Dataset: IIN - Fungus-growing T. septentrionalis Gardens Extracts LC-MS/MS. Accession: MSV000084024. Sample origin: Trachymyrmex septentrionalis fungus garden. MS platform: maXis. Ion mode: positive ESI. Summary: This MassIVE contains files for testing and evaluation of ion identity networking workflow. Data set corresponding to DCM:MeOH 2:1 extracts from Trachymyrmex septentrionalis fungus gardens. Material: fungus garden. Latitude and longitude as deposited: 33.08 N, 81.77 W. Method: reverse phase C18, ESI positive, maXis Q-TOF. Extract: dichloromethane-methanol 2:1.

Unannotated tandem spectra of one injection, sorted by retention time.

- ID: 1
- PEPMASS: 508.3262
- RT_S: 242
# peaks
133.085, 100
144.076, 28
146.101, 16
177.112, 34
178.050, 19
236.905, 11
271.207, 15
285.190, 11
320.776, 10
327.189, 20
349.179, 15
391.189, 11
395.248, 12
397.032, 21
470.122, 10
496.920, 15
506.209, 14
508.331, 19
//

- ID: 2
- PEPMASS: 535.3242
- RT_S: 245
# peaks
102.069, 44
131.065, 10
133.084, 100
134.088, 8
177.112, 43
178.116, 16
221.133, 12
235.156, 10
256.925, 7
262.134, 16
264.870, 6
281.072, 7
338.060, 8
405.986, 6
462.982, 6
481.261, 7
525.380, 8
526.221, 7
//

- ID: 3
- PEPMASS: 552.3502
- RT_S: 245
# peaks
98.096, 15
113.058, 14
117.089, 16
124.082, 49
131.074, 19
133.083, 100
144.076, 15
161.128, 13
177.113, 79
188.107, 27
219.125, 13
220.174, 15
239.150, 14
353.214, 13
493.909, 13
507.243, 15
508.829, 13
512.291, 13
//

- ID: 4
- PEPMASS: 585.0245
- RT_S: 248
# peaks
102.068, 16
115.073, 14
133.084, 100
146.100, 15
175.097, 22
177.110, 66
221.136, 18
266.165, 13
267.231, 12
276.162, 20
283.173, 12
310.192, 11
363.927, 14
418.953, 13
455.985, 15
471.263, 13
523.253, 14
558.020, 33
//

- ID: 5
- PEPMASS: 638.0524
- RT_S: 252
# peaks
102.068, 13
111.068, 15
124.084, 13
133.086, 69
134.091, 12
135.105, 15
142.091, 16
168.104, 14
177.113, 45
240.107, 14
273.069, 15
409.982, 12
431.206, 12
539.019, 11
575.293, 17
602.026, 100
616.342, 16
620.053, 13
//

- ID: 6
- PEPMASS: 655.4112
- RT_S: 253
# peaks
117.089, 26
124.081, 30
132.075, 15
133.085, 100
133.137, 20
134.085, 14
140.003, 14
168.108, 17
174.067, 14
177.115, 93
188.101, 38
190.121, 21
221.135, 39
243.150, 19
412.943, 18
415.249, 19
569.203, 16
619.226, 13
//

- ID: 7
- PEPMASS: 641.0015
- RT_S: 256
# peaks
155.102, 16
175.089, 14
178.111, 13
226.080, 17
238.046, 13
319.145, 13
353.218, 14
379.099, 16
393.968, 14
455.980, 25
457.974, 14
518.001, 20
529.924, 14
582.036, 21
602.018, 100
603.023, 21
615.331, 13
622.017, 18
//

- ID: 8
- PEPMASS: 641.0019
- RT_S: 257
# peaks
162.918, 7
168.103, 9
177.106, 7
268.884, 11
307.992, 8
338.955, 9
373.978, 8
427.213, 10
510.167, 9
518.008, 7
548.137, 8
600.975, 11
602.023, 100
602.974, 9
603.031, 10
604.031, 9
623.184, 8
641.002, 26
//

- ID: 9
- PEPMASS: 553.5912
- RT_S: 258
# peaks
124.081, 19
131.060, 10
133.085, 100
134.090, 9
137.094, 8
146.095, 8
177.111, 42
190.114, 8
200.059, 7
221.136, 18
240.154, 9
254.142, 8
261.086, 9
276.153, 12
393.212, 8
433.020, 8
481.256, 11
482.348, 9
//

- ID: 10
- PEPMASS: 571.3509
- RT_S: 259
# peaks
102.066, 10
115.077, 12
124.081, 15
133.087, 100
146.095, 18
155.099, 28
177.112, 38
188.106, 8
199.073, 11
199.125, 16
221.135, 11
265.164, 11
283.118, 9
349.180, 9
375.024, 8
419.218, 8
437.246, 10
481.271, 10
//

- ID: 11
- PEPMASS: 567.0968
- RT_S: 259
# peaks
114.061, 17
117.088, 18
124.084, 25
133.086, 91
144.075, 53
146.091, 22
166.098, 23
175.093, 17
177.111, 100
221.116, 36
237.115, 15
248.112, 16
266.166, 18
283.192, 15
395.254, 15
495.919, 18
525.299, 20
564.288, 17
//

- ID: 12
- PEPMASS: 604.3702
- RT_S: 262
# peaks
102.069, 17
111.077, 18
113.052, 17
117.088, 16
133.086, 100
144.081, 28
146.095, 44
176.082, 15
177.112, 76
188.104, 25
218.102, 16
221.134, 37
293.152, 16
353.199, 17
446.797, 14
466.818, 15
569.320, 18
579.341, 15
//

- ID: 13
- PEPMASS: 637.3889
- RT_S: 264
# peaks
102.066, 16
113.060, 21
124.083, 31
131.068, 19
133.085, 100
155.101, 18
174.081, 10
177.110, 78
178.121, 12
199.120, 12
210.052, 9
210.120, 16
221.141, 33
300.869, 11
337.099, 10
437.235, 11
490.255, 10
602.033, 29
//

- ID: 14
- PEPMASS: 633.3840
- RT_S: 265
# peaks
102.069, 30
115.080, 15
124.077, 26
133.086, 100
133.117, 19
146.094, 21
155.097, 16
168.110, 22
177.114, 48
179.033, 15
187.093, 16
221.138, 25
239.144, 20
393.202, 18
472.309, 17
482.255, 16
558.016, 18
615.383, 20
//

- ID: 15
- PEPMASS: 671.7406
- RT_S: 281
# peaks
102.070, 15
113.059, 20
133.086, 100
146.090, 10
168.102, 10
177.117, 40
178.116, 14
179.119, 13
195.123, 11
221.140, 20
352.020, 11
551.311, 12
554.705, 11
601.824, 10
602.017, 11
622.019, 14
623.030, 55
624.033, 22
//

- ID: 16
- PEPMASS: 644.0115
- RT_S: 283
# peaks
102.068, 21
124.083, 47
133.088, 94
143.074, 16
175.082, 18
177.111, 100
196.080, 15
210.126, 18
239.149, 16
369.153, 14
385.360, 19
481.270, 19
538.282, 15
602.025, 76
603.029, 25
604.016, 18
623.340, 16
644.011, 80
//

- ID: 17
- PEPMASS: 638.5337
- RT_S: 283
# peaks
102.068, 26
117.092, 14
133.086, 53
146.097, 24
175.109, 15
210.119, 13
215.068, 13
221.137, 31
277.098, 13
315.163, 14
331.175, 17
397.219, 18
450.752, 18
481.261, 13
582.028, 15
584.054, 13
602.022, 100
603.027, 38
//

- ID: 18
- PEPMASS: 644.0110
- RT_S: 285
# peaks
113.062, 19
115.074, 15
133.089, 44
166.092, 16
177.109, 19
178.115, 42
189.048, 16
218.102, 21
349.199, 17
394.204, 17
424.208, 18
439.127, 18
522.039, 15
525.296, 16
593.825, 20
602.024, 100
603.030, 18
644.006, 72
//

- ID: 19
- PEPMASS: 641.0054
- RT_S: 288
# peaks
120.007, 10
124.076, 11
225.151, 6
283.144, 8
283.173, 7
285.077, 6
296.112, 7
371.970, 7
452.922, 7
453.256, 6
504.932, 8
518.015, 7
529.341, 9
547.703, 6
555.758, 8
602.021, 100
603.021, 11
641.013, 11
//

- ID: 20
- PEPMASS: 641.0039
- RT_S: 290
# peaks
124.067, 16
177.110, 11
188.102, 13
280.983, 15
293.015, 11
314.862, 17
340.982, 15
456.910, 11
516.813, 12
522.005, 11
559.169, 13
582.006, 13
602.023, 100
602.896, 13
602.972, 13
603.018, 23
625.000, 12
641.009, 34
//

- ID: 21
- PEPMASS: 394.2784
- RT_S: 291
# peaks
98.089, 6
105.064, 9
133.062, 30
134.073, 15
135.116, 8
150.029, 5
150.092, 13
151.092, 5
192.104, 5
226.107, 6
232.015, 5
232.170, 100
233.176, 7
280.071, 5
293.128, 5
300.983, 5
301.209, 6
371.966, 5
//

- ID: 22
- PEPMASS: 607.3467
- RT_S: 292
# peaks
99.079, 17
102.062, 20
133.064, 16
133.087, 19
134.066, 23
135.078, 31
171.096, 18
196.086, 22
209.115, 100
234.071, 15
262.122, 23
277.097, 14
298.227, 20
310.189, 18
340.184, 19
471.221, 16
549.072, 14
581.334, 14
//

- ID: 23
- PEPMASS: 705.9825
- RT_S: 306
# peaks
162.898, 12
209.102, 13
251.163, 19
255.112, 10
284.976, 12
309.871, 11
361.146, 21
436.977, 12
464.760, 15
490.978, 14
546.209, 11
602.021, 19
627.000, 12
643.896, 12
644.009, 100
653.256, 14
702.078, 11
705.982, 24
//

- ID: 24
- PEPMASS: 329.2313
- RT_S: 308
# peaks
95.067, 11
212.886, 4
227.809, 9
267.165, 12
287.814, 7
329.229, 100
//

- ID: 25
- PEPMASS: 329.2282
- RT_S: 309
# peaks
98.060, 23
98.980, 16
108.003, 17
147.117, 19
150.980, 16
155.046, 17
163.148, 18
171.042, 10
174.857, 10
217.158, 12
224.916, 14
241.108, 20
261.150, 12
264.167, 15
279.921, 12
310.050, 17
324.199, 10
329.229, 100
//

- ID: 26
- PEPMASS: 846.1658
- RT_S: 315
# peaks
99.056, 5
115.093, 8
183.021, 6
199.106, 7
225.143, 19
261.113, 8
396.990, 6
431.158, 5
509.063, 6
535.080, 6
562.129, 6
579.936, 5
605.924, 7
618.331, 7
643.934, 11
644.013, 100
645.003, 19
682.351, 9
//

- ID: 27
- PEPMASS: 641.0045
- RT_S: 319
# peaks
133.082, 13
170.976, 9
188.141, 10
199.115, 12
234.960, 12
269.930, 10
309.983, 10
349.183, 10
393.964, 13
509.128, 10
512.689, 9
535.017, 15
540.008, 13
540.927, 10
549.028, 10
602.026, 100
603.015, 17
619.929, 9
//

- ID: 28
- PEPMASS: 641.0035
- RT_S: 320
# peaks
133.084, 10
219.087, 10
241.076, 12
286.005, 20
329.955, 13
404.234, 13
407.020, 11
453.194, 14
502.912, 17
506.903, 11
514.217, 11
518.000, 12
525.000, 14
532.921, 14
577.949, 12
602.028, 100
603.021, 15
641.008, 15
//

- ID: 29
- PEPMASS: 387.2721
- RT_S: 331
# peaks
124.992, 9
132.061, 15
154.930, 7
158.106, 8
222.132, 4
228.161, 6
232.956, 5
235.911, 6
254.056, 4
273.022, 3
295.284, 5
296.189, 10
348.165, 7
387.273, 100
//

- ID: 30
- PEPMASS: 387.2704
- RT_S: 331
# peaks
98.980, 10
163.042, 8
167.090, 6
193.987, 4
200.972, 5
207.007, 7
207.030, 8
214.918, 5
225.111, 5
250.975, 7
266.937, 4
273.889, 9
295.138, 4
302.251, 3
337.170, 5
353.176, 6
365.171, 6
387.272, 100
//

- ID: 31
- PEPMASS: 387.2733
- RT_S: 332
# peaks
128.071, 19
131.074, 12
134.903, 7
145.015, 10
165.066, 10
167.099, 9
191.155, 12
197.096, 8
223.085, 10
224.998, 9
239.107, 7
272.121, 10
308.267, 4
344.224, 11
370.171, 8
387.268, 100
//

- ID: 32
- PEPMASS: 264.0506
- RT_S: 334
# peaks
97.068, 8
124.024, 8
135.011, 6
166.982, 26
167.995, 100
168.997, 29
169.997, 8
170.881, 4
176.886, 9
235.066, 8
264.054, 12
//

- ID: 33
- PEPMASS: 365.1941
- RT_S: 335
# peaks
146.053, 12
165.027, 7
188.921, 12
202.839, 12
204.106, 10
223.098, 9
251.123, 10
284.291, 10
289.203, 18
303.255, 13
304.236, 11
313.198, 9
322.227, 19
324.250, 15
342.223, 14
351.355, 6
359.249, 11
365.198, 100
//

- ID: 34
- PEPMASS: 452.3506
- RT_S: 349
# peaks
100.110, 5
107.070, 4
146.106, 4
191.143, 6
199.116, 4
203.139, 7
204.147, 9
241.118, 5
269.192, 4
280.346, 4
297.107, 4
297.184, 12
324.211, 4
353.187, 6
353.247, 100
354.249, 34
358.007, 4
368.210, 4
//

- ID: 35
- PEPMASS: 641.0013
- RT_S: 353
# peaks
177.116, 34
191.097, 38
191.141, 36
290.987, 50
327.000, 43
332.946, 27
384.715, 38
522.262, 28
530.984, 33
537.137, 28
541.028, 30
542.645, 47
558.954, 30
570.513, 36
602.019, 100
602.064, 38
603.017, 34
641.006, 53
//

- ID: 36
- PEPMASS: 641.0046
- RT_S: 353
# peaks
133.082, 24
164.108, 20
177.116, 16
235.199, 17
249.043, 17
277.028, 17
277.138, 18
311.182, 16
340.286, 17
356.240, 17
455.997, 17
479.241, 19
506.222, 21
511.154, 16
518.006, 20
540.009, 17
602.028, 100
639.254, 16
//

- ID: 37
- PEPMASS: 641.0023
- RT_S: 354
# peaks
199.113, 18
205.042, 15
265.106, 14
273.230, 17
310.989, 15
313.003, 15
325.087, 26
326.210, 14
339.252, 15
339.286, 16
489.134, 17
517.992, 15
525.294, 19
540.024, 20
602.029, 100
603.021, 22
639.284, 16
641.000, 25
//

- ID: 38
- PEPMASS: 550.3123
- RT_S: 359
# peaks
116.069, 100
144.079, 8
147.115, 7
154.897, 6
199.182, 9
201.159, 6
209.084, 6
220.093, 8
275.143, 6
285.064, 7
337.271, 62
338.272, 11
379.283, 8
437.241, 7
450.279, 9
471.266, 6
494.995, 7
548.055, 7
//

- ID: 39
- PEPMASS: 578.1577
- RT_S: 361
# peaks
104.106, 59
158.037, 39
184.092, 39
185.077, 43
240.100, 38
255.004, 36
268.027, 60
272.791, 37
277.156, 100
295.200, 53
356.115, 41
449.193, 36
459.248, 83
478.263, 49
478.332, 36
518.315, 57
519.317, 41
578.153, 52
//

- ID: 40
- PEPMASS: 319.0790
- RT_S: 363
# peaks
95.085, 5
115.032, 5
115.061, 6
127.054, 19
128.058, 8
129.059, 6
135.072, 7
145.062, 15
155.061, 100
155.103, 5
156.069, 13
168.080, 4
185.127, 3
191.015, 6
196.859, 3
213.131, 4
257.259, 3
//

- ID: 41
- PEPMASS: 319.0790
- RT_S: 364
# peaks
107.050, 6
127.053, 16
128.063, 4
133.093, 5
143.050, 7
144.085, 4
145.065, 12
148.030, 4
148.111, 4
155.060, 100
155.123, 5
165.016, 5
175.128, 4
175.151, 4
180.065, 5
191.015, 5
227.180, 3
271.210, 5
//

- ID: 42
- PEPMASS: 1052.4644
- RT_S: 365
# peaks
141.066, 14
244.117, 18
252.079, 13
265.178, 23
280.185, 26
297.126, 15
400.172, 15
496.216, 13
543.126, 20
549.431, 20
622.024, 22
649.372, 14
705.077, 18
746.951, 16
813.904, 15
878.520, 22
942.549, 17
1052.461, 100
//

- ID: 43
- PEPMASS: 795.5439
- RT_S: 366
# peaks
133.085, 5
337.191, 6
365.024, 5
399.185, 5
439.174, 5
447.123, 5
455.214, 6
478.955, 5
485.284, 5
497.278, 5
527.767, 6
585.095, 5
699.334, 5
709.930, 6
711.911, 9
741.360, 6
757.376, 4
795.543, 100
//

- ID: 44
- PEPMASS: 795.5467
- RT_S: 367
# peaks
139.120, 6
167.113, 6
211.073, 6
245.160, 7
256.079, 6
271.125, 6
289.208, 5
367.138, 6
381.010, 5
390.142, 5
539.000, 7
602.021, 8
618.890, 5
639.008, 5
711.911, 5
713.924, 9
729.952, 7
795.539, 100
//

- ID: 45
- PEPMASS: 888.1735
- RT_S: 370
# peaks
143.086, 10
219.121, 8
267.155, 100
268.173, 9
284.180, 8
298.984, 9
335.762, 14
433.037, 8
492.443, 9
492.533, 9
495.745, 10
502.283, 9
515.179, 9
525.069, 9
588.268, 8
644.019, 22
646.983, 9
660.631, 9
//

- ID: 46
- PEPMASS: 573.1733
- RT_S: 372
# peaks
103.041, 100
125.018, 52
129.070, 71
147.044, 75
158.106, 49
203.138, 54
234.083, 76
265.178, 52
270.931, 75
271.126, 69
416.019, 59
425.929, 57
451.081, 52
457.147, 48
475.174, 64
485.255, 48
553.143, 58
558.177, 60
//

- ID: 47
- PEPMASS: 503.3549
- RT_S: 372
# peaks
182.914, 4
216.102, 6
223.098, 5
257.092, 4
261.812, 5
283.177, 5
304.129, 5
305.063, 6
308.215, 5
349.058, 7
362.259, 5
376.193, 5
388.266, 4
393.888, 7
398.156, 4
437.113, 7
440.672, 5
503.354, 100
//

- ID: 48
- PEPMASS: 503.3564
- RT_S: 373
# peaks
143.088, 7
165.000, 5
179.011, 5
180.086, 11
186.829, 5
223.107, 6
240.106, 7
257.109, 13
275.115, 8
289.059, 6
308.256, 5
331.230, 6
341.222, 7
395.771, 8
411.100, 5
411.294, 5
425.237, 7
503.359, 100
//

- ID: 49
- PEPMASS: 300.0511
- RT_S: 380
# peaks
105.069, 7
133.106, 5
145.104, 4
158.187, 5
159.201, 4
168.000, 3
171.124, 6
186.222, 15
195.148, 4
197.133, 10
197.902, 3
253.197, 5
258.128, 4
260.023, 3
298.260, 3
298.347, 100
//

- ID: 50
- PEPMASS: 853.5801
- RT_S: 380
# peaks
157.125, 8
158.116, 6
277.217, 7
333.242, 6
354.119, 10
429.113, 7
433.999, 10
492.838, 8
498.162, 9
547.358, 6
548.269, 7
701.398, 9
705.280, 7
732.300, 9
737.103, 7
739.152, 6
802.217, 7
853.573, 100
//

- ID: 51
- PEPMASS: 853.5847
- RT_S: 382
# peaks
143.085, 3
175.146, 4
227.082, 3
308.223, 3
391.130, 3
412.854, 4
479.255, 3
482.283, 3
557.095, 4
674.294, 3
697.353, 3
717.814, 3
768.417, 4
791.502, 3
834.565, 5
849.645, 3
850.445, 4
853.590, 100
//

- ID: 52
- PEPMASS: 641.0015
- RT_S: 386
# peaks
158.058, 67
167.988, 52
183.180, 49
219.104, 53
245.201, 52
254.021, 50
255.224, 51
280.231, 50
427.155, 63
501.737, 55
511.000, 69
534.073, 48
597.992, 52
602.011, 100
602.047, 88
620.782, 55
639.330, 84
641.010, 48
//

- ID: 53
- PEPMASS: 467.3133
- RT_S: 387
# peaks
98.980, 14
106.079, 14
113.981, 10
123.027, 8
123.119, 7
142.943, 17
145.103, 11
147.072, 7
157.102, 13
168.013, 7
177.095, 8
187.142, 8
226.122, 10
301.184, 6
369.209, 9
398.203, 8
451.294, 8
467.314, 100
//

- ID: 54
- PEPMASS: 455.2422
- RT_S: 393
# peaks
129.071, 14
155.069, 12
157.083, 11
173.127, 10
174.101, 14
199.097, 12
223.064, 11
229.210, 11
264.153, 11
295.194, 9
313.211, 14
322.143, 13
335.193, 18
337.801, 14
351.045, 15
371.205, 15
409.280, 10
455.235, 100
//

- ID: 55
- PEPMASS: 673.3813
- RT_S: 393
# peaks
111.043, 22
115.080, 15
129.054, 42
147.115, 24
155.069, 29
173.083, 100
184.079, 18
211.131, 22
217.109, 30
221.081, 22
255.158, 76
273.182, 15
293.101, 14
313.130, 13
401.217, 39
483.306, 23
629.355, 17
673.373, 75
//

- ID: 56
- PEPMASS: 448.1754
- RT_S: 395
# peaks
116.982, 13
133.062, 21
151.069, 13
155.004, 13
161.118, 12
199.075, 19
207.120, 14
215.093, 14
284.168, 12
305.108, 13
339.109, 13
341.237, 15
382.149, 12
387.267, 14
404.198, 57
409.312, 13
446.335, 16
448.179, 100
//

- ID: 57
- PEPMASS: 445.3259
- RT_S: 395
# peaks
117.094, 24
119.058, 15
133.067, 21
155.025, 14
157.022, 17
157.121, 41
202.127, 14
217.155, 13
272.066, 16
273.066, 29
282.246, 14
328.270, 16
377.186, 19
382.200, 25
404.184, 100
405.189, 14
414.330, 33
415.321, 20
//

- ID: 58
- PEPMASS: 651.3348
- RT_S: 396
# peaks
161.001, 6
173.003, 5
176.145, 4
215.020, 5
269.246, 10
281.245, 4
289.954, 5
313.118, 5
359.030, 6
402.340, 8
479.269, 7
484.094, 4
500.111, 6
509.206, 6
541.036, 5
577.497, 5
649.714, 7
651.338, 100
//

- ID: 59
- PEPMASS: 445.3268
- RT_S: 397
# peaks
117.091, 22
133.100, 16
155.018, 66
158.080, 25
160.121, 15
191.108, 29
209.083, 16
210.063, 37
272.061, 40
275.138, 20
312.192, 16
325.245, 15
333.675, 18
382.202, 42
404.188, 100
427.369, 17
428.364, 24
442.323, 20
//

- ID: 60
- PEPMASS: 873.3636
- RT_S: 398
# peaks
404.183, 20
405.191, 5
406.189, 2
448.177, 100
449.182, 20
450.177, 6
451.186, 2
//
